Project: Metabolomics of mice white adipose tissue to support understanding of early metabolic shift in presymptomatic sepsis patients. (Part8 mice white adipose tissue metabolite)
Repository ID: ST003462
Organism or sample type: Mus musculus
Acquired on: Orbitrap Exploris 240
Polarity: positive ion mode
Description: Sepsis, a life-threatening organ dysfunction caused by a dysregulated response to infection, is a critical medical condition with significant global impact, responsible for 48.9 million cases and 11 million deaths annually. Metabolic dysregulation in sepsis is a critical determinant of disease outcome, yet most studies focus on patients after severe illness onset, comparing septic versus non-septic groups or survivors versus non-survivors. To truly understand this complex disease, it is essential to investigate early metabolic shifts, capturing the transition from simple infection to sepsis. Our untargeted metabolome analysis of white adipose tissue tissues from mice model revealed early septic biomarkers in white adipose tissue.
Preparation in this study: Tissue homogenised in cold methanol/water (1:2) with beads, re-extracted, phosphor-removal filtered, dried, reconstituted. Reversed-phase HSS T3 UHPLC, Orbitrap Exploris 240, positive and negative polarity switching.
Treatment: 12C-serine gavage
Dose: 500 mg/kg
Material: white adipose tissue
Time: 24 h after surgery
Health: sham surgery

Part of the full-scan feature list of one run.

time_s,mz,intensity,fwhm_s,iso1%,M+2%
829,628.380,5.7e4,8,-,-
829,376.820,5.6e4,12,-,-
830,584.473,2.1e5,8,36,-
830,199.126,7.1e4,28,-,-
830,268.227,6.7e4,14,-,-
830,89.964,6.5e4,11,-,-
830,319.284,5.4e4,9,-,-
831,113.096,8.4e4,24,-,-
831,568.442,6.6e4,5,-,-
831,114.055,6.0e4,11,-,-
831,367.376,6.9e4,22,-,-
831,573.359,6.1e4,3,-,-
831,133.959,5.6e4,9,-,-
832,617.384,7.4e4,3,-,-
832,233.175,5.7e4,14,-,-
833,557.348,8.9e4,20,-,-
833,225.185,6.7e4,12,-,-
833,148.097,6.1e4,7,-,-
833,528.768,7.4e4,16,-,-
833,185.154,6.9e4,18,-,-
833,135.102,6.5e4,11,-,-
833,804.489,5.7e4,11,-,-
833,513.417,5.6e4,5,-,-
834,540.447,2.7e5,7,32,-
834,579.361,9.4e4,70,-,-
834,313.310,6.8e4,45,-,-
834,365.303,6.4e4,9,-,-
834,350.327,6.2e4,17,-,-
835,193.122,8.7e4,39,-,-
835,570.457,7.4e4,21,-,-
835,524.415,7.2e4,6,-,-
835,297.242,6.1e4,22,-,-
835,489.314,7.7e4,11,-,-
835,84.044,7.7e4,50,-,-
835,448.350,6.6e4,7,-,-
835,119.085,6.3e4,9,-,-
836,308.295,1.0e5,7,-,-
836,154.123,6.2e4,17,-,-
836,148.973,5.6e4,14,-,-
836,313.177,5.4e4,5,-,-
837,148.977,6.3e4,5,-,-
837,331.889,7.2e4,15,-,-
837,187.096,7.2e4,13,-,-
838,285.206,5.9e4,3,-,-
839,649.303,3.0e5,49,-,-
839,187.133,8.0e4,30,-,-
839,609.881,6.6e4,8,-,-
839,469.329,6.5e4,13,-,-
839,73.969,6.1e4,3,-,-
839,496.421,2.9e5,8,34,-
839,670.233,2.3e5,43,-,-
839,192.008,7.9e4,14,-,-
839,612.468,7.9e4,7,-,-
839,369.384,7.0e4,9,-,-
839,422.311,6.8e4,32,-,-
839,253.946,6.6e4,12,-,-
839,270.279,6.1e4,17,-,-
839,330.009,5.3e4,6,-,-
840,654.259,5.7e5,46,-,-
840,158.118,6.0e4,8,-,-
841,631.392,8.3e4,7,-,-
841,431.777,7.3e4,32,-,-
841,237.221,6.5e4,18,-,-
841,229.143,6.3e4,7,-,-
841,359.352,5.9e4,10,-,-
841,288.290,5.8e4,8,-,-
841,348.311,5.8e4,9,-,-
841,446.802,8.6e4,23,-,-
841,528.768,7.3e4,21,-,-
841,184.144,6.3e4,5,-,-
842,452.395,3.0e5,7,25,-
842,125.032,7.8e4,56,-,-
842,158.962,6.9e4,27,-,-
842,420.405,6.4e4,14,-,-
842,114.066,5.6e4,8,-,-
843,568.442,9.7e4,7,-,-
843,163.075,9.0e4,99,-,-
843,511.327,8.0e4,19,-,-
843,129.048,6.9e4,16,-,-
843,804.489,6.3e4,12,-,-
843,402.358,5.9e4,10,-,-
843,215.164,5.9e4,14,-,-
843,514.790,5.5e4,4,-,-
843,467.301,6.3e4,10,-,-
843,347.125,5.8e4,9,-,-
843,267.268,5.7e4,7,-,-
843,213.112,5.6e4,4,-,-
844,279.232,7.3e4,82,-,-
844,326.147,6.5e4,14,-,-
844,343.296,6.4e4,17,-,-
844,336.326,5.5e4,8,-,-
844,376.819,5.5e4,7,-,-
845,391.342,9.0e4,5,-,-
845,653.407,8.4e4,9,-,-
845,470.812,8.3e4,17,-,-
845,380.337,7.3e4,22,-,-
845,303.289,2.7e5,7,-,-
845,408.368,2.0e5,7,-,-
845,320.316,8.0e4,7,-,-
846,655.262,1.9e5,40,-,-
846,671.236,7.9e4,35,-,-
846,633.280,7.2e4,36,-,-
846,245.051,6.7e4,7,-,-
846,471.796,6.5e4,24,-,-
847,364.342,1.6e5,7,-,-
847,350.326,6.4e4,10,-,-
847,202.144,5.8e4,5,-,-
847,319.284,5.5e4,9,-,-
847,518.369,1.0e5,11,-,-
847,551.345,7.1e4,15,-,-
847,785.589,6.0e4,14,-,-
847,135.102,5.9e4,9,-,-
847,454.767,5.5e4,5,-,-
848,347.316,1.3e5,7,-,-
848,532.710,8.4e4,69,-,-
848,104.071,6.0e4,6,-,-
848,111.055,5.4e4,8,-,-
849,197.117,8.4e4,27,-,-
849,207.159,6.7e4,66,-,-
849,491.309,9.4e4,23,-,-
849,135.969,5.8e4,10,-,-
850,632.277,2.4e5,47,-,-
850,543.842,1.0e5,61,-,-
850,650.307,9.1e4,52,-,-
850,477.301,8.3e4,57,-,-
850,445.288,7.3e4,4,-,-
850,287.269,7.2e4,16,-,-
850,700.261,6.3e4,5,-,-
850,522.753,6.2e4,10,-,-
851,297.279,1.8e5,9,-,-
851,337.271,8.9e4,17,-,-
851,237.185,7.3e4,53,-,-
851,549.455,6.9e4,20,-,-
851,300.290,5.2e4,5,-,-
851,524.415,7.8e4,9,-,-
851,142.123,7.4e4,17,-,-
851,518.812,7.3e4,32,-,-
851,225.185,6.7e4,6,-,-
851,244.227,6.1e4,11,-,-
851,113.096,6.0e4,5,-,-
851,281.173,5.2e4,5,-,-
852,554.410,1.1e5,22,-,-
852,694.496,7.5e4,14,-,-
852,631.894,5.8e4,7,-,-
852,402.358,5.5e4,7,-,-
852,556.442,5.8e4,8,-,-
852,609.881,5.6e4,6,-,-
853,548.452,1.8e5,34,-,-
853,760.463,7.4e4,34,-,-
853,489.315,6.7e4,14,-,-
853,328.012,5.8e4,18,-,-
853,469.329,5.7e4,3,-,-
853,297.242,5.6e4,9,-,-
853,701.410,5.5e4,5,-,-
854,199.126,6.5e4,22,-,-
854,285.206,5.2e4,5,-,-
854,512.416,9.1e4,9,-,-
854,397.271,7.7e4,9,-,-
854,601.374,6.3e4,8,-,-
854,347.125,6.2e4,12,-,-
855,67.054,6.8e4,25,-,-
855,185.154,6.7e4,21,-,-
856,255.158,9.5e4,151,-,-
856,87.085,7.7e4,8,-,-
856,85.101,6.8e4,53,-,-
856,207.159,6.0e4,11,-,-
856,114.055,7.0e4,9,-,-
856,200.165,6.7e4,10,-,-
856,440.268,6.2e4,11,-,-
856,563.466,5.4e4,7,-,-
857,480.390,6.5e4,5,-,-
857,216.086,5.6e4,8,-,-
858,785.589,9.9e4,8,-,-
858,175.036,6.1e4,14,-,-
858,211.094,6.0e4,4,-,-
858,113.096,6.0e4,4,-,-
858,278.246,5.3e4,5,-,-
858,135.102,6.6e4,6,-,-
858,308.279,5.8e4,12,-,-
858,141.001,5.7e4,9,-,-
859,158.962,7.5e4,5,-,-
859,326.147,7.4e4,18,-,-
859,143.107,6.8e4,18,-,-
859,152.107,5.2e4,4,-,-
860,457.329,9.7e4,10,-,-
860,434.852,7.4e4,35,-,-
860,93.070,5.8e4,4,-,-
860,691.350,8.9e4,12,-,-
860,564.359,8.5e4,26,-,-
860,521.829,7.5e4,11,-,-
860,313.178,6.5e4,6,-,-
860,573.359,6.2e4,3,-,-
860,297.242,5.8e4,5,-,-
860,135.080,5.4e4,5,-,-
860,672.411,5.4e4,16,-,-
861,631.392,8.4e4,20,-,-
861,207.174,7.6e4,7,-,-
861,230.183,7.5e4,32,-,-
861,282.204,7.1e4,22,-,-
861,365.303,6.5e4,23,-,-
861,319.284,6.1e4,11,-,-
861,239.200,5.7e4,3,-,-
862,350.327,6.8e4,22,-,-
862,268.227,6.3e4,30,-,-
862,511.327,5.9e4,7,-,-
862,244.227,5.5e4,6,-,-
862,371.226,8.7e4,14,-,-
862,127.075,7.5e4,26,-,-
862,106.086,6.9e4,61,-,-
862,348.311,6.6e4,10,-,-
862,384.838,5.9e4,15,-,-
863,439.379,8.3e4,11,-,-
863,556.442,5.8e4,8,-,-
864,553.116,9.0e4,11,-,-
864,475.173,8.3e4,11,-,-
864,528.768,7.2e4,11,-,-
864,184.133,6.9e4,45,-,-
864,330.008,6.8e4,4,-,-
864,187.096,6.5e4,18,-,-
864,337.932,5.6e4,12,-,-
864,369.384,8.1e4,35,-,-
864,97.101,6.9e4,27,-,-
864,225.185,6.4e4,15,-,-
864,470.812,6.4e4,32,-,-
864,311.294,5.7e4,7,-,-
864,288.290,5.2e4,12,-,-
865,206.988,8.5e4,39,-,-
865,341.269,8.2e4,5,-,-
865,158.118,7.5e4,12,-,-
865,417.337,7.1e4,6,-,-
865,210.110,5.8e4,6,-,-
865,621.104,5.4e4,8,-,-
865,237.148,5.3e4,5,-,-
866,229.143,1.0e5,14,-,-
866,566.570,7.6e4,18,-,-
866,513.416,6.4e4,30,-,-
866,481.890,6.3e4,9,-,-
866,444.253,6.1e4,4,-,-
866,614.484,5.9e4,8,-,-
866,407.185,8.2e4,11,-,-
866,506.192,7.3e4,10,-,-
866,117.018,6.8e4,5,-,-
866,337.272,5.9e4,10,-,-
867,477.301,8.1e4,21,-,-
867,154.123,6.3e4,25,-,-
867,591.496,6.2e4,10,-,-
868,244.227,7.5e4,3,-,-
868,467.301,7.1e4,7,-,-
868,565.855,7.0e4,9,-,-
868,380.337,6.8e4,25,-,-
868,158.962,6.5e4,12,-,-
868,551.345,6.5e4,9,-,-
868,496.421,6.4e4,13,-,-
868,716.437,6.2e4,39,-,-
868,148.973,5.6e4,23,-,-
868,356.279,2.0e5,7,-,-
868,265.180,7.9e4,5,-,-
868,197.154,7.8e4,86,-,-
868,785.589,7.0e4,9,-,-
868,250.188,6.7e4,7,-,-
868,365.303,5.4e4,3,-,-
869,199.126,7.9e4,25,-,-
869,609.881,6.0e4,8,-,-
869,155.047,6.0e4,7,-,-
869,303.289,5.9e4,11,-,-
870,700.261,5.8e4,7,-,-
870,135.969,5.8e4,5,-,-
870,125.107,5.5e4,7,-,-
870,343.296,7.6e4,30,-,-
870,193.159,6.8e4,43,-,-
870,285.206,6.6e4,17,-,-
871,233.175,6.5e4,22,-,-
871,187.133,6.4e4,17,-,-
871,522.753,5.4e4,5,-,-
871,104.071,5.2e4,6,-,-
872,331.889,7.1e4,19,-,-
872,287.269,6.8e4,16,-,-
872,192.008,6.8e4,27,-,-
872,141.001,6.7e4,14,-,-
872,152.107,6.0e4,10,-,-
872,556.442,5.6e4,4,-,-
872,163.112,5.3e4,5,-,-
872,397.272,6.0e4,12,-,-
872,129.048,5.7e4,5,-,-
872,533.341,5.6e4,6,-,-
873,297.242,7.2e4,7,-,-
873,153.127,7.0e4,34,-,-
873,328.012,5.5e4,7,-,-
874,193.143,8.4e4,136,-,-
874,244.227,8.0e4,10,-,-
874,380.301,7.7e4,9,-,-
874,253.143,7.1e4,23,-,-
874,196.126,7.1e4,32,-,-
874,206.988,6.0e4,9,-,-
874,181.987,6.4e4,4,-,-
874,502.840,5.5e4,9,-,-
875,319.284,7.0e4,26,-,-
875,440.268,5.4e4,7,-,-
875,532.710,7.7e4,13,-,-
875,573.358,7.0e4,11,-,-
875,352.306,6.2e4,6,-,-
875,215.164,5.8e4,5,-,-
875,97.101,5.8e4,6,-,-
875,195.101,5.5e4,6,-,-
876,675.420,6.9e4,3,-,-
876,119.086,6.7e4,35,-,-
876,73.969,6.5e4,23,-,-
876,269.174,5.6e4,12,-,-
877,230.890,7.1e4,16,-,-
877,422.311,7.0e4,20,-,-
877,230.183,6.3e4,13,-,-
877,337.932,6.2e4,7,-,-
877,555.354,5.6e4,4,-,-
877,481.891,5.2e4,4,-,-
877,334.308,1.2e5,13,-,-
877,587.868,9.1e4,40,-,-
877,175.036,6.4e4,9,-,-
878,595.372,7.2e4,13,-,-
878,184.133,6.6e4,9,-,-
878,511.328,6.6e4,6,-,-
878,447.282,6.0e4,6,-,-
878,177.112,5.4e4,8,-,-
879,233.175,7.1e4,3,-,-
879,719.703,6.9e4,16,-,-
879,185.154,6.7e4,20,-,-
879,496.421,6.7e4,7,-,-
879,804.488,6.2e4,13,-,-
879,200.165,5.7e4,8,-,-
879,246.243,5.6e4,7,-,-
879,610.184,5.2e4,10,-,-
879,785.589,6.0e4,5,-,-
879,309.227,5.7e4,5,-,-
879,336.311,5.3e4,6,-,-
880,207.174,6.1e4,4,-,-
880,614.484,5.4e4,5,-,-
881,716.437,6.9e4,16,-,-
881,197.117,6.8e4,14,-,-
881,300.290,5.8e4,10,-,-
881,327.201,5.8e4,6,-,-
881,225.185,5.8e4,7,-,-
881,402.358,5.6e4,5,-,-
881,150.112,6.9e4,19,-,-
881,144.102,6.5e4,14,-,-
882,532.710,7.8e4,11,-,-
883,125.107,5.9e4,7,-,-
883,557.348,8.2e4,36,-,-
883,347.125,5.6e4,10,-,-
884,328.011,6.8e4,7,-,-
885,469.296,9.9e4,9,-,-
885,469.329,8.2e4,28,-,-
885,521.829,7.9e4,16,-,-
885,184.144,7.5e4,8,-,-
885,297.242,5.9e4,20,-,-
885,245.051,5.8e4,13,-,-
885,206.988,5.5e4,7,-,-
885,439.379,5.2e4,4,-,-
885,278.246,5.8e4,9,-,-
885,384.838,5.7e4,6,-,-
886,355.287,6.3e4,7,-,-
886,700.261,5.4e4,5,-,-
887,237.221,6.8e4,11,-,-
887,288.290,6.5e4,14,-,-
887,131.118,6.3e4,6,-,-
887,380.301,5.9e4,9,-,-
887,467.301,5.5e4,8,-,-
887,192.008,8.4e4,9,-,-
887,89.964,6.4e4,26,-,-
887,141.001,5.7e4,13,-,-
887,285.206,5.2e4,14,-,-
888,313.178,7.0e4,17,-,-
888,496.421,6.1e4,6,-,-
889,229.143,7.5e4,8,-,-
889,287.269,6.7e4,18,-,-
889,156.102,6.2e4,5,-,-
889,511.327,5.3e4,6,-,-
889,337.932,6.5e4,8,-,-
890,412.378,2.9e5,8,-,-
890,106.086,6.3e4,7,-,-
891,73.969,6.9e4,9,-,-
891,555.354,6.5e4,5,-,-
891,446.802,7.6e4,53,-,-
891,215.164,5.4e4,7,-,-
892,452.395,5.2e4,5,-,-
893,242.211,6.6e4,5,-,-
893,184.144,6.0e4,3,-,-
893,175.148,5.7e4,6,-,-
893,445.288,5.6e4,4,-,-
893,284.267,6.5e4,4,-,-
893,326.147,6.4e4,16,-,-
893,719.703,5.6e4,5,-,-
894,300.290,1.7e5,7,-,-
894,305.245,9.8e4,7,-,-
894,133.962,5.9e4,5,-,-
894,376.820,5.7e4,12,-,-
894,591.496,5.6e4,7,-,-
894,230.890,5.2e4,4,-,-
895,631.393,8.5e4,22,-,-
895,229.199,7.4e4,9,-,-
895,270.279,6.1e4,5,-,-
895,277.201,5.7e4,5,-,-
895,628.195,4.0e5,8,61,-
895,489.314,8.5e4,24,-,-
895,244.227,6.9e4,3,-,-
895,573.358,5.9e4,6,-,-
895,454.767,5.6e4,5,-,-
897,608.386,6.8e4,9,-,-
